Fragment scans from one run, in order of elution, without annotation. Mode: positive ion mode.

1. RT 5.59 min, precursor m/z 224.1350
[53.0405,28]
[58.0671,134]
[60.0828,82]
[79.0566,218]
[91.0570,192]
[93.0727,706]
[95.0520,43]
[105.0475,39]
[113.9671,59]
[119.0527,74]
[121.0684,221]
[141.9632,25]
[155.9794,47]
[159.9737,32]
[165.0596,390]
[200.9787,23]
[224.1347,999]

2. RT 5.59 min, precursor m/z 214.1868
[55.0561,197]
[67.0563,372]
[69.0720,209]
[79.0565,71]
[81.0723,537]
[83.0879,155]
[85.0674,89]
[93.0726,67]
[95.0884,999]
[97.0676,101]
[109.1045,247]
[119.0893,77]
[133.1052,112]
[137.1366,75]
[161.1371,300]
[179.1483,198]
[197.1599,83]
[214.1862,106]

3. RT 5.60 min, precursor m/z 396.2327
[81.0724,84]
[95.0883,131]
[108.0510,571]
[120.0844,116]
[124.0794,123]
[151.0799,999]
[173.1016,80]
[182.1594,244]
[191.1121,214]
[212.1133,125]
[213.1165,127]
[226.1295,121]
[227.1326,137]
[246.1590,242]
[271.1275,199]
[272.1331,627]
[273.1394,339]
[332.2321,471]

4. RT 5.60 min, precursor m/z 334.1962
[57.0354,235]
[59.0511,216]
[67.0563,189]
[69.0720,410]
[79.0565,251]
[81.0722,177]
[95.0884,228]
[97.0677,999]
[99.0469,181]
[101.0627,516]
[111.0475,198]
[111.0835,193]
[113.0631,606]
[115.0787,280]
[123.0844,168]
[131.0740,170]
[149.0642,251]
[334.1966,171]

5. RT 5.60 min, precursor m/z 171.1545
[55.0561,163]
[72.0466,908]
[75.8926,27]
[83.0880,324]
[89.0736,780]
[93.0728,47]
[97.0672,36]
[110.9526,34]
[111.0841,73]
[113.0633,37]
[125.1001,72]
[148.9813,69]
[171.1543,999]

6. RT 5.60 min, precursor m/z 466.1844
[69.0357,104]
[79.0566,41]
[99.0470,39]
[105.0367,999]
[107.0523,356]
[127.0428,65]
[249.0827,41]
[267.0938,250]

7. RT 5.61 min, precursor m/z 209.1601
[55.0563,15]
[57.0718,191]
[68.9992,33]
[69.0718,26]
[83.0515,19]
[83.0880,18]
[93.0724,17]
[107.0886,16]
[109.0676,11]
[111.0839,18]
[125.0636,17]
[125.0997,49]
[135.0843,26]
[137.1010,10]
[153.0955,102]
[167.1111,13]
[205.9332,11]
[209.1598,999]

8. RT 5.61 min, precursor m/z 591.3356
[136.0798,157]
[164.0754,178]
[180.1073,70]
[211.1290,71]
[225.1450,41]
[283.1513,46]
[343.1751,999]
[466.2473,76]
[467.2562,44]
[591.3347,414]

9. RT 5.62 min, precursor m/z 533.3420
[93.0726,85]
[95.0882,92]
[105.0731,112]
[107.0887,96]
[119.0891,87]
[126.0257,597]
[157.1059,92]
[159.1216,139]
[199.1541,116]
[208.0700,110]
[209.1387,188]
[213.1700,107]
[227.1500,158]
[319.2514,161]
[337.2621,301]
[462.2805,999]
[480.2917,496]
[498.3033,188]

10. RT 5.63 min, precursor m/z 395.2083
[96.0838,78]
[107.0522,37]
[120.0843,161]
[121.0922,52]
[124.0794,266]
[197.0892,44]
[198.0974,182]
[211.1051,49]
[212.1132,389]
[226.1293,405]
[236.1124,37]
[254.1245,99]
[255.0959,43]
[270.1200,68]
[271.1281,999]
[272.1360,821]
[289.1632,38]
[395.2078,904]

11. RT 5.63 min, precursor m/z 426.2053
[67.0564,106]
[81.0724,124]
[93.0728,95]
[95.0884,98]
[109.1046,158]
[126.0259,126]
[137.0640,123]
[137.1001,136]
[139.1160,169]
[149.1007,125]
[165.0961,999]
[173.1227,106]
[203.1124,171]
[283.1779,108]
[293.2191,232]
[301.1889,234]
[373.2846,97]
[426.2068,240]

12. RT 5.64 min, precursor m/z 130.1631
[57.0719,97]
[74.0258,113]
[74.0985,112]
[78.0010,51]
[82.9761,17]
[84.0469,51]
[84.0833,64]
[85.0675,17]
[86.0989,25]
[87.0067,179]
[88.1147,524]
[95.9315,19]
[113.9669,25]
[130.1630,999]

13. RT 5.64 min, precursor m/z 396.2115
[81.0723,54]
[108.0508,104]
[120.0844,91]
[124.0794,201]
[151.0800,174]
[182.1595,73]
[198.0972,91]
[212.1134,211]
[213.1172,102]
[226.1295,235]
[227.1330,170]
[246.1598,58]
[254.1251,58]
[271.1281,471]
[272.1347,999]
[273.1395,357]
[332.2322,119]
[396.2103,549]

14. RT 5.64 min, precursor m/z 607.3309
[106.0683,93]
[148.0801,447]
[166.0912,999]
[273.1678,56]
[291.1788,395]

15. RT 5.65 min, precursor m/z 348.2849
[55.0561,369]
[67.0563,981]
[79.0565,221]
[81.0723,707]
[83.0880,330]
[93.0726,418]
[95.0884,329]
[107.0886,279]
[109.1046,768]
[125.0997,238]
[149.1371,211]
[155.1115,417]
[173.1224,999]
[189.1176,248]
[195.1437,682]
[213.1547,399]
[277.2242,641]
[295.2357,416]

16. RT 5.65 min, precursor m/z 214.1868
[55.0561,155]
[67.0563,342]
[69.0720,207]
[79.0565,59]
[81.0723,491]
[83.0879,163]
[85.0673,105]
[93.0727,80]
[95.0883,999]
[97.0678,87]
[109.1044,176]
[119.0892,87]
[133.1052,83]
[137.1367,64]
[161.1373,308]
[179.1484,183]
[197.1594,80]
[214.1869,66]

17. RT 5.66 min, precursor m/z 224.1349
[58.0671,136]
[60.0828,90]
[77.0407,29]
[79.0566,219]
[91.0569,180]
[93.0726,669]
[95.0518,56]
[103.0573,21]
[105.0479,38]
[113.9670,68]
[119.0527,78]
[121.0683,186]
[141.9626,44]
[159.9741,48]
[165.0594,355]
[200.9776,33]
[224.1345,999]

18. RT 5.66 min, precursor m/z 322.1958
[55.0562,596]
[57.0355,999]
[59.0511,188]
[67.0564,257]
[69.0357,567]
[71.0513,249]
[73.0670,221]
[75.0464,157]
[83.0517,508]
[85.0675,349]
[93.0726,168]
[95.0520,158]
[95.0886,486]
[97.0678,273]
[99.0470,762]
[101.0633,131]
[111.0839,920]
[113.0630,422]

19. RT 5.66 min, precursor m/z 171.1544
[55.0561,252]
[72.0466,999]
[79.0566,34]
[83.0880,271]
[89.0736,718]
[89.9422,39]
[111.0840,47]
[148.9823,67]
[171.1545,863]

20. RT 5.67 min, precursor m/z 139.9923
[57.9367,227]
[58.0671,64]
[69.0350,56]
[83.0517,97]
[93.1039,58]
[116.9754,999]

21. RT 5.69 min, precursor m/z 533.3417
[81.0723,93]
[105.0732,95]
[119.0891,98]
[126.0258,592]
[145.1056,95]
[157.1059,110]
[159.1217,131]
[185.1380,105]
[199.1542,125]
[208.0700,101]
[209.1387,195]
[213.1701,110]
[227.1501,161]
[319.2511,151]
[337.2621,294]
[462.2809,999]
[480.2920,496]
[498.3031,202]

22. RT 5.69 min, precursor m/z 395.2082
[96.0835,30]
[107.0524,36]
[120.0845,155]
[121.0922,48]
[124.0795,233]
[197.0894,45]
[198.0973,168]
[211.1052,46]
[212.1134,301]
[226.1293,406]
[254.1252,83]
[255.0957,39]
[270.1201,58]
[271.1282,999]
[272.1360,671]
[289.1628,32]
[395.2079,813]

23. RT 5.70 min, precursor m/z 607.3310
[106.0683,95]
[148.0802,476]
[166.0912,999]
[180.1071,58]
[273.1676,52]
[291.1786,486]
[303.1812,39]

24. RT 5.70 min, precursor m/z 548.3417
[67.0563,131]
[69.0721,154]
[81.0723,249]
[95.0886,167]
[105.0730,185]
[107.0887,210]
[109.1046,351]
[119.0892,150]
[121.1047,145]
[145.1054,197]
[157.1062,168]
[159.1220,189]
[173.1383,149]
[379.3121,368]
[397.3217,999]
[415.3338,773]
[433.3439,126]
[468.3831,869]

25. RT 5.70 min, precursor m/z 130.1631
[57.0719,94]
[74.0259,134]
[74.0986,114]
[78.0011,42]
[84.0467,15]
[84.0834,49]
[86.0089,27]
[86.0989,21]
[87.0067,143]
[88.1147,481]
[113.9671,39]
[130.1631,999]

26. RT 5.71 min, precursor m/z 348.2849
[55.0562,258]
[67.0564,744]
[69.0720,146]
[79.0566,166]
[81.0723,405]
[83.0880,259]
[93.0728,229]
[95.0884,187]
[97.1042,186]
[107.0888,157]
[109.1045,675]
[155.1114,463]
[173.1225,999]
[189.1178,186]
[195.1440,311]
[213.1550,170]
[277.2245,440]
[295.2359,225]

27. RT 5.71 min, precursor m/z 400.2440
[55.0563,114]
[83.0880,179]
[107.0524,784]
[108.0558,190]
[108.0841,993]
[109.0874,207]
[126.0952,135]
[150.0960,270]
[168.1071,999]
[169.1103,333]
[214.1294,203]
[215.1328,133]
[274.1519,419]
[275.1546,368]
[275.1839,126]
[293.1947,292]
[294.1985,246]
[400.2426,325]

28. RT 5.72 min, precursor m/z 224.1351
[53.0404,26]
[58.0671,137]
[60.0827,70]
[77.0407,26]
[79.0565,223]
[91.0569,206]
[93.0727,669]
[95.0519,43]
[97.9717,28]
[105.0477,36]
[113.9674,71]
[119.0527,73]
[121.0685,178]
[141.9629,42]
[159.9737,41]
[165.0597,387]
[200.9785,25]
[224.1348,999]

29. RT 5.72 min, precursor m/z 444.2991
[55.0561,111]
[79.0564,53]
[83.0880,159]
[107.0524,461]
[108.0840,548]
[126.0953,70]
[150.0957,251]
[165.0966,69]
[168.1070,999]
[180.1076,72]
[214.1286,196]
[273.1410,61]
[274.1518,457]
[275.1834,124]
[293.1950,305]
[339.2162,62]
[381.2305,50]
[399.2395,959]

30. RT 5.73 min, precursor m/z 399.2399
[55.0561,116]
[83.0880,149]
[107.0524,661]
[108.0840,733]
[126.0951,105]
[150.0959,265]
[166.0913,51]
[167.0995,52]
[168.1069,999]
[180.1075,65]
[214.1290,211]
[256.1408,48]
[273.1391,52]
[274.1517,543]
[275.1834,159]
[293.1945,412]
[339.2164,62]
[399.2393,296]

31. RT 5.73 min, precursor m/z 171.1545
[55.0561,236]
[72.0466,983]
[83.0879,281]
[89.0736,890]
[109.1253,31]
[111.0477,45]
[111.0835,33]
[148.9814,66]
[167.8517,35]
[171.1544,999]

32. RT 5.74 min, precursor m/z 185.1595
[58.9447,141]
[61.0304,112]
[69.0721,232]
[81.0721,127]
[83.0877,133]
[85.0673,210]
[107.0889,144]
[109.1046,180]
[114.9599,359]
[115.9677,151]
[116.9754,936]
[117.9832,999]
[123.1205,693]
[127.1156,87]
[132.9706,143]
[149.1371,81]
[161.9746,162]
[167.1483,180]

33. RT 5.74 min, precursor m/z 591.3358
[136.0798,158]
[164.0754,174]
[180.1073,50]
[211.1292,65]
[225.1450,64]
[283.1526,42]
[343.1752,999]
[466.2477,43]
[467.2556,42]
[591.3348,452]

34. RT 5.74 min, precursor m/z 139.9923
[57.9367,268]
[58.0669,108]
[87.8631,64]
[116.9752,999]

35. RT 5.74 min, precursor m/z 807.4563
[124.0794,79]
[136.0800,39]
[138.0953,67]
[164.0755,42]
[180.1074,999]
[181.1110,45]
[271.1516,54]
[272.1360,64]
[285.1669,127]
[303.1790,184]
[305.1947,70]
[343.1744,196]
[344.1824,381]
[345.1892,49]
[470.2790,61]
[593.3510,123]
[595.3647,62]
[701.4100,49]

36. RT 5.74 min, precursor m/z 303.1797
[99.0471,45]
[119.0891,41]
[120.0843,52]
[124.0796,176]
[137.0639,44]
[148.0804,67]
[161.1008,112]
[162.0963,41]
[166.0907,90]
[175.1169,65]
[180.1072,246]
[198.1329,53]
[215.1236,84]
[228.1321,72]
[230.1486,48]
[243.1564,656]
[244.1607,41]
[303.1787,999]

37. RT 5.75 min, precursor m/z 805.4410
[124.0792,118]
[136.0800,76]
[138.0952,102]
[164.0751,168]
[180.1073,999]
[272.1361,174]
[284.1385,51]
[285.1670,101]
[303.1794,453]
[343.1753,728]
[344.1834,215]
[468.2633,86]
[591.3369,165]
[593.3471,91]
[620.1235,50]
[668.3519,58]
[699.3915,60]
[805.4376,63]

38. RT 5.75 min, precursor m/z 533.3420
[95.0882,89]
[105.0730,100]
[107.0888,95]
[119.0893,94]
[126.0258,596]
[130.0538,90]
[157.1061,107]
[159.1217,107]
[199.1541,116]
[208.0701,110]
[209.1387,207]
[213.1701,102]
[227.1498,152]
[319.2516,171]
[337.2621,283]
[462.2809,999]
[480.2918,482]
[498.3034,188]

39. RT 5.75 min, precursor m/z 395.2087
[55.0563,32]
[81.0723,31]
[95.0885,44]
[107.0896,31]
[120.0843,127]
[121.0923,33]
[124.0795,231]
[198.0975,148]
[212.1137,326]
[226.1292,382]
[254.1253,58]
[270.1203,71]
[271.1282,999]
[272.1358,652]
[395.2080,803]

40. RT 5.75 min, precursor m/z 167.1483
[59.0511,88]
[67.0564,166]
[69.0719,83]
[79.0565,66]
[81.0724,99]
[83.0881,90]
[84.9622,413]
[85.0673,999]
[93.0725,62]
[95.0883,116]
[107.0887,250]
[109.1045,117]
[121.0684,60]
[121.1048,91]
[123.1205,691]
[149.1371,110]
[167.1480,787]

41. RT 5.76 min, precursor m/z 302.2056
[81.0723,175]
[97.0676,399]
[99.0471,883]
[99.0834,155]
[101.0630,344]
[107.0891,261]
[109.1046,159]
[113.0632,285]
[123.0839,192]
[125.0991,186]
[127.0790,274]
[157.0909,379]
[167.1120,291]
[227.1248,300]
[228.1337,155]
[243.1559,999]
[267.1675,233]
[287.1459,415]

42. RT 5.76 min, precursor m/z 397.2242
[55.0561,99]
[83.0880,138]
[126.0953,69]
[150.0958,33]
[196.1179,37]
[198.0971,51]
[198.1909,31]
[212.1133,56]
[254.1248,35]
[272.1360,999]
[397.2243,121]

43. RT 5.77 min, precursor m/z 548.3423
[67.0561,125]
[69.0721,115]
[81.0724,212]
[93.0726,191]
[95.0881,153]
[105.0731,116]
[107.0888,210]
[109.1048,286]
[119.0893,110]
[121.1048,163]
[135.1214,133]
[145.1055,161]
[159.1217,206]
[171.1224,105]
[379.3099,273]
[397.3218,999]
[415.3331,586]
[468.3828,877]

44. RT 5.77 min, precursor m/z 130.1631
[57.0718,108]
[70.0669,19]
[74.0259,104]
[74.0987,102]
[78.0010,40]
[84.0834,46]
[85.0672,21]
[86.0089,20]
[87.0067,183]
[88.1147,496]
[96.0124,17]
[113.9672,43]
[130.1630,999]

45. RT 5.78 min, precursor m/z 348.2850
[55.0561,229]
[67.0563,664]
[69.0719,99]
[79.0566,142]
[81.0722,253]
[83.0880,153]
[93.0728,134]
[95.0883,127]
[97.1042,191]
[107.0887,142]
[109.1045,562]
[119.0892,99]
[125.0996,146]
[155.1111,397]
[173.1226,999]
[189.1171,161]
[277.2248,201]
[295.2354,140]

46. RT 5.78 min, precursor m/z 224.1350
[58.0671,132]
[60.0827,72]
[79.0566,200]
[91.0570,166]
[93.0727,648]
[95.0520,44]
[103.0573,25]
[105.0480,33]
[113.9671,82]
[119.0526,65]
[121.0685,193]
[141.9631,33]
[155.9800,20]
[159.9739,38]
[165.0595,358]
[200.9790,31]
[224.1348,999]

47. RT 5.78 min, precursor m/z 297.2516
[55.0561,267]
[67.0564,822]
[69.0720,248]
[79.0565,204]
[81.0723,980]
[83.0880,179]
[85.1036,262]
[93.0727,340]
[95.0883,747]
[107.0884,214]
[109.1043,301]
[113.0994,319]
[121.1049,329]
[123.1204,297]
[133.1051,203]
[261.2281,193]
[279.2402,999]
[297.2527,151]

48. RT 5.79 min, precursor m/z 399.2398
[55.0561,121]
[79.0565,43]
[83.0879,168]
[107.0523,664]
[108.0839,755]
[126.0951,94]
[150.0959,230]
[166.0911,41]
[167.0993,47]
[168.1069,999]
[180.1068,53]
[214.1290,229]
[256.1404,53]
[274.1516,688]
[275.1834,165]
[293.1945,473]
[339.2164,38]
[399.2393,365]

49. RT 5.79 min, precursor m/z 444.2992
[55.0561,139]
[83.0880,145]
[95.0882,104]
[105.0730,87]
[107.0524,531]
[108.0841,560]
[119.0893,101]
[126.0951,130]
[150.0959,259]
[165.0963,112]
[168.1070,867]
[185.1028,72]
[214.1288,283]
[274.1516,493]
[275.1834,132]
[293.1943,323]
[361.0698,62]
[399.2390,999]

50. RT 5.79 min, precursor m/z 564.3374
[81.0722,143]
[93.0727,117]
[95.0883,185]
[105.0733,135]
[107.0889,124]
[119.0888,132]
[131.0893,79]
[133.1053,120]
[145.1055,129]
[147.1212,81]
[157.1057,83]
[159.1214,141]
[171.1220,84]
[199.1543,101]
[213.1702,106]
[227.1850,80]
[413.3167,999]
[431.3287,798]

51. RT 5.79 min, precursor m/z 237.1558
[67.0563,63]
[95.0883,87]
[101.0626,59]
[105.0729,58]
[107.0889,59]
[109.1044,79]
[119.0890,183]
[121.1044,78]
[123.0842,338]
[135.1205,163]
[136.0923,74]
[137.1003,540]
[144.0975,72]
[159.1216,439]
[161.1010,216]
[177.1325,184]
[179.1119,999]
[237.1550,65]

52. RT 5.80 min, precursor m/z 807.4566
[124.0791,66]
[138.0954,51]
[166.0912,38]
[180.1072,999]
[225.1449,34]
[271.1519,34]
[272.1361,55]
[285.1674,140]
[303.1793,184]
[305.1945,54]
[343.1753,157]
[344.1824,295]
[345.1910,52]
[470.2767,48]
[593.3495,131]
[595.3640,58]
[701.4115,45]
[807.4515,44]

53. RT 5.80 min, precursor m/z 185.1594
[58.9446,132]
[61.0303,100]
[67.0563,94]
[69.0720,243]
[81.0723,164]
[85.0674,207]
[95.0883,91]
[107.0888,165]
[109.1046,208]
[114.9598,360]
[115.9675,190]
[116.9755,823]
[117.9833,999]
[123.1205,813]
[132.9707,135]
[149.1369,141]
[161.9746,173]
[167.1481,181]

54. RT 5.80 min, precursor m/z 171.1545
[55.0560,213]
[72.0466,993]
[83.0879,322]
[89.0736,940]
[89.9430,52]
[97.0679,35]
[111.0839,70]
[130.9701,57]
[148.9813,76]
[171.1543,999]

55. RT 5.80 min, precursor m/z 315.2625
[55.0561,291]
[67.0563,742]
[69.0720,329]
[79.0566,184]
[81.0723,999]
[85.1037,238]
[93.0727,287]
[95.0884,643]
[107.0885,210]
[109.1045,226]
[113.0995,200]
[121.1046,293]
[123.1205,301]
[133.1053,174]
[139.1160,246]
[203.1344,380]
[279.2397,809]
[297.2500,191]

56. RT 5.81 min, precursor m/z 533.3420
[95.0881,86]
[105.0731,106]
[119.0891,101]
[126.0257,590]
[130.0538,104]
[145.1055,109]
[159.1218,117]
[185.1376,90]
[199.1541,143]
[208.0697,116]
[209.1384,198]
[213.1693,106]
[227.1494,164]
[319.2520,192]
[337.2622,346]
[462.2806,999]
[480.2915,495]
[498.3051,197]

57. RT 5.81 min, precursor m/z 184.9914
[58.9446,151]
[67.0563,86]
[69.0721,166]
[81.0723,121]
[83.0879,85]
[85.0674,154]
[95.0883,72]
[107.0889,122]
[109.1044,161]
[114.9597,303]
[115.9678,166]
[116.9754,894]
[117.9833,999]
[121.1047,87]
[123.1206,588]
[132.9710,129]
[161.9740,149]
[167.1479,109]

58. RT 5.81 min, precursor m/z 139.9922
[55.9050,57]
[57.9368,255]
[58.0670,118]
[59.9012,49]
[69.0719,79]
[97.0672,83]
[116.9755,999]

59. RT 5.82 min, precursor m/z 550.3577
[69.0720,117]
[81.0723,253]
[93.0729,196]
[95.0884,194]
[105.0730,177]
[107.0886,179]
[109.1045,264]
[119.0892,190]
[121.1051,119]
[133.1054,122]
[145.1053,229]
[159.1213,272]
[171.1219,118]
[213.1701,146]
[363.3128,143]
[381.3260,754]
[399.3373,948]
[417.3480,999]

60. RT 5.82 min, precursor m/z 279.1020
[55.0560,35]
[57.0719,32]
[67.0564,188]
[79.0566,32]
[81.0723,198]
[91.0568,30]
[93.0728,38]
[95.0884,143]
[109.1042,43]
[121.0311,28]
[123.1205,35]
[149.0278,439]
[165.0952,39]
[173.0567,50]
[201.0522,322]
[219.0633,400]
[261.2283,41]
[279.1014,999]

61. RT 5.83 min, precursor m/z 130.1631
[57.0718,91]
[70.0676,20]
[74.0260,99]
[74.0986,113]
[78.0009,21]
[84.0834,31]
[85.0672,16]
[87.0066,155]
[88.1147,492]
[113.9669,33]
[130.1629,999]

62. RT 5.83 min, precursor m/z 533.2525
[84.0469,384]
[88.0418,172]
[95.0882,144]
[105.0730,140]
[107.0887,132]
[119.0890,146]
[126.0257,608]
[130.0538,940]
[159.1212,118]
[199.1537,127]
[209.1388,154]
[227.1499,142]
[319.2512,170]
[337.2619,283]
[462.2803,999]
[480.2921,510]
[498.3029,205]
[533.2490,160]

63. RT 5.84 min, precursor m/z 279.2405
[55.0560,76]
[57.0720,87]
[67.0563,643]
[69.0720,92]
[79.0566,109]
[81.0723,609]
[93.0725,104]
[95.0884,448]
[107.0887,93]
[109.1045,195]
[123.1204,76]
[133.1046,78]
[147.1207,84]
[149.0279,982]
[173.0565,139]
[201.0525,808]
[219.0634,999]
[279.2391,494]

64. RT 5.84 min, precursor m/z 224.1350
[56.9441,29]
[58.0671,148]
[60.0827,73]
[79.0565,218]
[91.0569,193]
[93.0727,592]
[95.0519,47]
[103.0573,25]
[105.0476,41]
[113.9670,101]
[119.0526,66]
[121.0684,216]
[131.9779,25]
[141.9631,42]
[155.9783,30]
[159.9739,55]
[165.0595,331]
[224.1347,999]

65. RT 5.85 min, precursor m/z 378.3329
[55.0562,131]
[67.0563,249]
[69.0719,100]
[79.0566,116]
[81.0723,300]
[95.0883,306]
[97.0676,114]
[99.0470,92]
[107.0523,141]
[109.1044,112]
[125.0994,90]
[165.0232,999]
[183.0340,236]
[273.0842,204]
[279.2399,882]
[285.0835,205]
[297.2183,117]
[297.2504,639]

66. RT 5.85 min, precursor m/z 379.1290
[67.0563,75]
[79.0564,42]
[81.0722,81]
[91.0566,35]
[95.0885,87]
[107.0522,169]
[147.0482,47]
[153.0227,104]
[165.0232,999]
[183.0342,268]
[220.8976,35]
[273.0852,143]
[279.2390,136]
[280.2431,70]
[285.0837,316]
[297.2518,80]
[298.2546,52]
[379.1294,248]

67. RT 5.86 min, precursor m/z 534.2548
[81.0723,178]
[84.0469,402]
[88.0419,205]
[93.0725,140]
[95.0886,140]
[105.0731,179]
[107.0887,164]
[126.0257,559]
[130.0538,999]
[209.1385,175]
[337.2614,211]
[338.2654,146]
[462.2800,546]
[463.2836,569]
[480.2907,274]
[481.2958,295]
[499.3084,138]
[534.2563,165]

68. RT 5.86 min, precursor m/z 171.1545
[55.0561,179]
[72.0465,999]
[83.0880,300]
[89.0735,972]
[100.1149,47]
[107.0882,37]
[111.0833,64]
[113.0633,41]
[124.9040,39]
[145.9374,32]
[148.9811,50]
[171.1542,955]

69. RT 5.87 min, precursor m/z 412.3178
[67.0562,134]
[79.0566,104]
[81.0722,147]
[93.0725,122]
[95.0883,127]
[105.0730,111]
[107.0887,104]
[119.0889,96]
[121.1041,91]
[124.0464,139]
[133.1049,129]
[145.1052,87]
[151.0798,204]
[171.1219,106]
[173.1378,86]
[323.2463,151]
[341.2575,999]
[359.2674,628]

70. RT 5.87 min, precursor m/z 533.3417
[81.0723,99]
[84.0469,364]
[88.0419,228]
[91.0568,102]
[93.0727,88]
[105.0729,115]
[119.0893,90]
[126.0258,390]
[130.0538,999]
[145.1056,92]
[159.1218,88]
[209.1390,117]
[227.1497,102]
[319.2515,97]
[337.2623,220]
[462.2805,708]
[480.2918,361]
[498.3021,128]

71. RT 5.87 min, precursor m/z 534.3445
[81.0722,196]
[84.0468,393]
[88.0418,243]
[95.0883,160]
[105.0729,210]
[119.0890,166]
[126.0257,587]
[130.0538,999]
[131.0572,206]
[133.1049,170]
[145.1055,140]
[159.1214,151]
[337.2621,150]
[338.2664,141]
[462.2820,441]
[463.2842,721]
[480.2924,194]
[481.2963,335]

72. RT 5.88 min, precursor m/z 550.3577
[81.0723,223]
[93.0728,116]
[95.0883,158]
[105.0731,154]
[107.0886,196]
[109.1045,214]
[119.0892,169]
[121.1045,127]
[133.1053,116]
[145.1053,213]
[147.1212,151]
[159.1218,195]
[171.1219,123]
[213.1703,122]
[255.2173,114]
[381.3260,999]
[399.3373,956]
[417.3482,698]

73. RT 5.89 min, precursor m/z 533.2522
[81.0724,104]
[84.0469,387]
[88.0419,249]
[105.0730,121]
[107.0887,113]
[119.0892,153]
[126.0257,482]
[130.0538,999]
[133.1053,117]
[199.1539,112]
[209.1388,154]
[227.1502,121]
[319.2518,134]
[337.2621,247]
[462.2806,812]
[480.2912,396]
[498.3023,162]
[533.2505,197]

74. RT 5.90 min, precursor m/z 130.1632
[57.0718,78]
[64.0307,15]
[74.0259,99]
[74.0987,104]
[78.0011,53]
[84.0832,45]
[87.0066,249]
[88.1147,456]
[113.9670,32]
[130.1629,999]

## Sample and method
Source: Mus musculus
Mass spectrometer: Q Exactive
Data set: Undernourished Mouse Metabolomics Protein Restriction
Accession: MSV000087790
